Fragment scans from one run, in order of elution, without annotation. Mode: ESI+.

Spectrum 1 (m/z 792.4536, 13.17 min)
>40%:
792.4518
<10%:
788.9102, 788.4250, 785.6644, 784.8814, 782.4474, 777.5770, 773.3565, 772.3456, 770.7779, 758.0790, 714.3029, 695.6182, 672.3176, 402.7397, 130.0951, 77.9803

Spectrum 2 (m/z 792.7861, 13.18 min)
>40%:
792.7881
<10%:
790.9485, 790.6566, 790.1299, 787.6350, 787.4777, 787.2951, 784.6924, 782.3411, 773.9439, 766.2418, 764.1218, 729.5334, 682.6467, 674.5782, 665.5316, 611.3723, 261.1241, 191.1372

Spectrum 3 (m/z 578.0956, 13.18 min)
>40%:
578.0970
<10%:
573.0854, 564.6879, 552.2489, 520.8650, 514.6509, 485.9663, 485.7969, 485.3014, 419.2646, 415.2471, 409.0648, 309.1953, 279.8473, 243.1549, 236.1510, 236.1252, 221.1393, 210.1156, 177.1087, 155.0820, 133.0868, 102.0696, 89.0584, 80.0545, 73.0298

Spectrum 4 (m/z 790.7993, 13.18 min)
>40%:
790.8008
<10%:
789.2085, 789.0743, 788.7468, 788.1957, 786.6704, 785.2691, 785.1214, 784.7924, 782.5134, 776.4586, 775.3270, 770.4414, 763.9301, 754.2569, 753.4630, 726.5930, 723.5380, 677.2639, 672.3633, 603.5602, 474.2784, 458.2618, 408.2455, 177.1066

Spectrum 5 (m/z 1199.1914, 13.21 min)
>40%:
1199.1936
<10%:
1197.3394

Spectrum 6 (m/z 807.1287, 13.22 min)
>40%:
807.1270
<10%:
805.6119, 804.7166, 804.4188, 801.3596, 800.6275, 796.8124, 786.4670, 786.1088, 768.4240, 700.6673, 266.1735, 85.9681

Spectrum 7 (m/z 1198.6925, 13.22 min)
>40%:
1198.6934
<10%:
1194.5815, 1194.4661, 1194.2638, 1193.4568, 1193.2804, 1187.8307, 737.5814, 534.2816

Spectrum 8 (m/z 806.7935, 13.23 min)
>40%:
806.7951
<10%:
805.2241, 804.9001, 804.8274, 803.4169, 801.0403, 799.4440, 798.7690, 797.2736, 796.8309, 794.7234, 792.0247, 790.9457, 786.1445, 725.0507, 692.4283, 690.9059, 665.3664, 660.7246, 465.3800, 261.1830

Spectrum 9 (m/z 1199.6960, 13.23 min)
>40%:
1199.6976
<10%:
1198.0049, 1197.9291, 1197.8580, 1196.4489, 1194.8408, 1192.3700, 1181.5768, 1126.3688, 1126.2590, 1102.8542, 1080.1011, 1067.6038, 966.0663, 951.2832

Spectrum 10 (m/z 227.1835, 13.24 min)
>40%:
227.1829
10-40%:
209.1728
<10%:
210.9776, 209.9479, 194.9305, 158.9664, 83.0828, 80.0587, 55.0555

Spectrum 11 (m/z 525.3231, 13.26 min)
>40%:
525.3248
10-40%:
282.2045
<10%:
521.5704, 521.5034, 507.2974, 507.0001, 506.8987, 493.3542, 493.0088, 492.8810, 456.7674, 454.4010, 283.2122, 282.8788, 266.2961, 266.1718, 250.1826

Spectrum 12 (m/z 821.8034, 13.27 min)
>40%:
821.8025
<10%:
820.2600, 820.1627, 820.0177, 819.9805, 818.8262, 817.9189, 815.4774, 815.0554, 814.4767, 810.2844, 810.1500, 810.0562, 808.2587, 807.5214, 806.6949, 804.4122, 802.4241, 801.4280, 744.9319, 721.0326, 686.8773, 673.8573, 664.6442, 478.3026

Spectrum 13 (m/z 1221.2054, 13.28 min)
>40%:
1221.2054
<10%:
1219.4685, 1219.3596, 1212.1775, 1209.1115, 1209.0631, 1208.9625, 945.3190, 585.5747

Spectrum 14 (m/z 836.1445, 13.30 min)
>40%:
836.1463
<10%:
834.3445, 833.8076, 831.7217, 831.6674, 831.4197, 830.8201, 829.7394, 829.5800, 828.4401, 826.2117, 825.9068, 812.3898, 808.3623, 750.5562, 708.9484, 699.4933, 669.4554, 568.3053, 291.1634, 89.0610

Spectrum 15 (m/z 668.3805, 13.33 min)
>40%:
668.3801, 409.1643
10-40%:
282.2039
<10%:
666.7441, 663.6844, 410.1717

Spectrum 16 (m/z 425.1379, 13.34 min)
>40%:
425.1397
10-40%:
305.0636, 166.0898
<10%:
392.9046, 390.0974, 380.1177, 375.2032, 346.9762, 309.2599, 305.1215, 290.8662, 253.1086, 239.1176, 196.9443, 183.0515, 179.1443, 178.7970, 178.1230, 177.7957, 166.1347, 118.0911, 59.0508

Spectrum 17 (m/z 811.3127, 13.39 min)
>40%:
811.3135, 425.1374
<10%:
809.6510, 809.0715, 808.8149, 808.7005, 807.9521, 807.7960, 807.7045, 807.4112, 806.9442, 806.8178, 806.7280, 806.2059, 805.8553, 802.9080, 802.3779, 801.8405, 797.9901, 791.8951, 774.5685, 772.4449, 771.7701, 756.8556, 741.3586, 720.3325, 658.9763, 645.3453, 451.7000, 426.1484, 425.2009, 409.1676, 297.1779, 281.1762, 199.0959, 81.0354

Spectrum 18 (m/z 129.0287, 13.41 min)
>40%:
129.0306
10-40%:
100.9319, 97.0045
<10%:
109.0238, 108.9581, 101.0229, 100.9534, 98.9757, 85.0123, 84.9593, 83.0518, 70.9807, 58.9423

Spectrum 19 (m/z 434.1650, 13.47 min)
>40%:
434.1675
10-40%:
271.0547
<10%:
417.1317, 417.0161, 416.2398, 402.7499, 402.3245, 402.1920, 402.1498, 401.9905, 388.2429, 379.4632, 343.1797, 284.1602, 238.1436

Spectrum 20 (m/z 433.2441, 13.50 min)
>40%:
433.2468
10-40%:
415.2318, 243.1521, 89.0563
<10%:
417.9819, 416.0727, 415.9892, 415.9421, 415.1893, 414.8833, 401.1181, 401.0207, 400.8340, 398.2627, 388.9553, 388.1820, 387.1908, 383.2332, 369.1670, 364.9008, 321.0215, 301.1800, 291.1590, 265.1655, 233.1101

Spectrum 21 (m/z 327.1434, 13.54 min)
>40%:
327.1448, 98.9836
10-40%:
258.9503, 193.1648, 174.9912, 73.0459
<10%:
309.2049, 309.0101, 295.1188, 295.0657, 294.9540, 293.1716, 282.0144, 281.1562, 281.0176, 280.1953, 268.9170, 267.1701, 264.9905, 263.0070, 256.1796, 233.1519, 223.0552, 209.1125, 204.0236, 141.0955, 133.0143, 130.1584, 127.0750, 120.9407, 111.0767, 89.0601, 64.0008, 62.9810, 62.9640

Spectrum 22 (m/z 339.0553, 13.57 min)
>40%:
339.0541, 293.1828
10-40%:
307.1848, 306.8730, 297.0865, 294.1943, 293.0383, 291.1233, 285.1103, 275.8180, 275.0934, 274.8828, 256.2631, 209.0857, 207.1347, 198.9374, 180.1077, 178.1140, 177.1126, 151.1479, 144.0683, 97.0977, 85.1003, 71.0871, 69.0327
<10%:
321.2420, 321.0282, 294.1344, 219.1441, 209.1141, 208.9303, 205.0190, 179.1038, 140.1408, 105.0440, 95.0849

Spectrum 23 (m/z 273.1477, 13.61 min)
>40%:
273.1481
10-40%:
197.0665, 85.0662
<10%:
245.9596, 245.0655, 241.1184, 214.9184, 208.9307, 195.0672, 183.0739, 163.0407, 161.1610, 161.1298, 160.9539, 160.9158, 145.1065, 141.9194, 141.0483, 132.1038, 119.0484, 105.0703, 95.0506, 88.9713, 85.1121, 57.0723

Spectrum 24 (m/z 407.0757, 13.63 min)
>40%:
407.0701, 361.1921, 357.1937, 346.9195, 345.4063, 314.9590, 281.1302, 173.0688, 124.0787
10-40%:
389.2620, 389.2386, 384.9159, 375.2075, 371.1657, 362.2461, 359.4365, 357.0948, 329.1505, 321.8778, 319.2210, 305.2336, 298.9370, 249.0979, 228.8963, 209.1694, 188.9172, 179.0713, 136.0473, 89.0595, 58.0432
<10%:
390.9673, 376.2311, 328.9919, 244.1612, 194.8943, 107.9311

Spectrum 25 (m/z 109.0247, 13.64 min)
>40%:
109.0242, 79.0146, 76.9280
<10%:
77.0046, 59.0055

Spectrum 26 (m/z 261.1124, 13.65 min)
>40%:
261.1123, 201.9234
10-40%:
228.9382, 214.9684, 210.9427, 210.9282, 203.0383, 200.9318, 199.0573, 150.9516, 107.0161
<10%:
166.9950, 150.9981, 123.0815, 109.1000

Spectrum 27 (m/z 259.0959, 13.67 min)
>40%:
224.0627, 216.0416, 212.9239, 207.8731, 206.1088, 196.9413, 165.1247, 59.0473
10-40%:
227.0886, 213.9167, 197.1492, 197.0405, 196.1843, 194.8583, 182.9095, 171.0887, 170.9272, 163.0027, 153.1151, 140.0424, 111.0784, 84.9593, 82.0568, 55.0513
<10%:
208.0350, 207.9398, 167.0183, 151.1068, 88.0719

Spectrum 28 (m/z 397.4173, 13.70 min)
>40%:
397.4171
10-40%:
214.2524, 210.1878, 186.2244
<10%:
379.2105, 365.2122, 365.1540, 362.2586, 360.9290, 333.9558, 331.0378, 319.0368, 300.9709, 300.1954, 297.0487, 270.8805, 261.9478, 258.9369, 228.1968, 228.0384, 226.9842, 210.0878, 196.9358, 192.0789, 175.0656, 158.1896, 147.1148, 130.1600, 103.0388, 102.0695, 95.0823, 73.0663, 71.0869, 71.0520, 57.0687, 54.9870

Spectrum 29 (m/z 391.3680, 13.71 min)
>40%:
391.3699
10-40%:
347.2159, 326.9042, 303.2211, 290.8190, 157.0544, 149.0240, 86.0945
<10%:
374.1308, 373.0569, 331.1837, 329.1290, 327.0231, 321.8606, 312.9755, 311.2501, 311.2193, 309.9272, 303.9975, 302.2068, 300.8899, 294.1392, 290.8865, 286.9820, 286.8806, 265.9736, 247.1357, 246.0058, 233.0681, 211.8923, 165.0575, 162.0559, 141.0172, 85.0997, 61.0273, 58.0431

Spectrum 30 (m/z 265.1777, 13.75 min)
>40%:
265.1772
10-40%:
239.8751, 234.9651, 233.0313, 175.0109
<10%:
247.0496, 247.0089, 246.9491, 239.9489, 234.2289, 233.0576, 232.9636, 221.9592, 205.0045, 175.0575, 133.0859

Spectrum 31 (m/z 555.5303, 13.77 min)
>40%:
555.5296, 282.2620
10-40%:
256.2644
<10%:
541.9677, 282.1880, 281.2655, 254.1488, 199.1253, 177.1068, 144.0764, 133.0857, 57.0691

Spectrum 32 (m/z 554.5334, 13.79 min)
>40%:
554.5324
<10%:
546.2919, 536.7937, 532.3090, 523.0485, 515.6123, 488.2608, 478.5123, 384.7858, 281.2213

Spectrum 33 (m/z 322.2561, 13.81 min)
>40%:
322.2534
10-40%:
246.0630, 80.9468
<10%:
301.9479, 294.1705, 288.2107, 287.1913, 287.1577, 277.0540, 273.1235, 272.9666, 271.9623, 258.9860, 258.1246, 254.9252, 244.0640, 240.9856, 240.8921, 209.9241, 154.9960, 95.0501, 73.0659, 64.9775, 58.9614

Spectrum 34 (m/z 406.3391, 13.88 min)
>40%:
344.3108, 300.2892
10-40%:
388.3245, 362.3238, 341.8886, 301.2975, 256.2621, 70.0654
<10%:
397.0776, 390.9110, 389.2451, 345.4278, 345.3207, 344.3719, 328.9089, 326.2861, 322.9011, 320.8947, 318.2106, 308.9241, 277.0730, 257.2780, 234.1521, 158.1513, 158.0786, 105.0720, 71.0844, 69.0691, 60.0808

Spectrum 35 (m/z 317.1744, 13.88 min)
>40%:
299.1641, 256.2643
10-40%:
317.1711, 300.2922, 282.2570, 93.0728
<10%:
301.6927, 299.9502, 299.2465, 281.2582, 253.1140, 245.0636, 242.0543, 232.1068, 230.2445, 210.9272, 181.0250, 149.0989, 113.0738, 88.0775, 57.0687

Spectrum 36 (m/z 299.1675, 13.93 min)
>40%:
264.0660, 234.9593, 207.0863, 187.1459, 135.0785, 55.0524
10-40%:
283.1662, 281.2857, 281.0938, 281.0465, 266.9255, 256.2308, 253.1749, 252.8322, 220.9095, 211.2005, 211.0669, 194.9062, 192.9421, 123.1132, 111.0799, 99.0817, 84.9592, 82.9419, 58.0669
<10%:
282.0785, 207.1292, 55.0725

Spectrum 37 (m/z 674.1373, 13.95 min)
>40%:
638.1613, 616.1761, 594.1736
10-40%:
649.8467, 550.1699, 521.1453, 229.1267, 224.1306, 177.1147, 149.0959, 144.0733, 133.0872, 102.0645, 89.0591, 73.0638
<10%:
654.1286, 648.3605, 606.0100, 561.3161, 557.1660, 533.3364, 498.1487, 480.7845, 474.2574, 377.2298, 321.1945, 298.1845, 230.2492, 211.1147, 211.0928, 135.0864, 119.0836, 117.0673, 105.0675, 90.0657, 73.0279

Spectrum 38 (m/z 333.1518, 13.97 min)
>40%:
297.2544, 271.1398, 259.0652, 109.1029
10-40%:
315.2712, 303.0467, 285.2584, 283.2646, 278.8724, 277.0738, 273.0252, 268.9799, 263.8825, 259.0865, 258.1401, 255.1283, 255.1027, 254.9457, 251.0947, 250.9460, 248.1024, 243.9060, 229.1153, 227.0258, 205.0869, 166.9605, 162.1134, 148.0407, 88.0464, 86.1035
<10%:
298.0160, 272.9841, 256.9975, 221.0156, 168.9734, 139.1087

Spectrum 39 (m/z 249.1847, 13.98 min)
>40%:
249.1825, 142.9067, 86.0971
10-40%:
202.9248, 186.8976, 175.0759, 172.8669, 59.0460, 56.9643
<10%:
170.9393, 142.9993, 142.9360, 121.0981, 69.9539

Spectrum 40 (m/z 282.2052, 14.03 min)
>40%:
282.2060
10-40%:
231.8709, 225.0424, 218.0958, 210.9205, 181.1198
<10%:
254.1319, 250.9665, 233.1664, 231.9502, 218.1383, 217.9246, 209.0941, 150.1324, 150.1005, 88.0744

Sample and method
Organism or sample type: Mus musculus
MS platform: 6545 Q-TOF LC/MS
Preparation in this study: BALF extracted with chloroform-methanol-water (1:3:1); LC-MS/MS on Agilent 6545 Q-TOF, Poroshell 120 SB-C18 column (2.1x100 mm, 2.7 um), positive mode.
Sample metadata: treatment: LPS-induced ARDS, no EV; health: ARDS model; latitude and longitude as deposited: 40.00 N, 83.02 W; extract: chloroform-methanol-water (1:3:1); material: bronchoalveolar lavage fluid
Title: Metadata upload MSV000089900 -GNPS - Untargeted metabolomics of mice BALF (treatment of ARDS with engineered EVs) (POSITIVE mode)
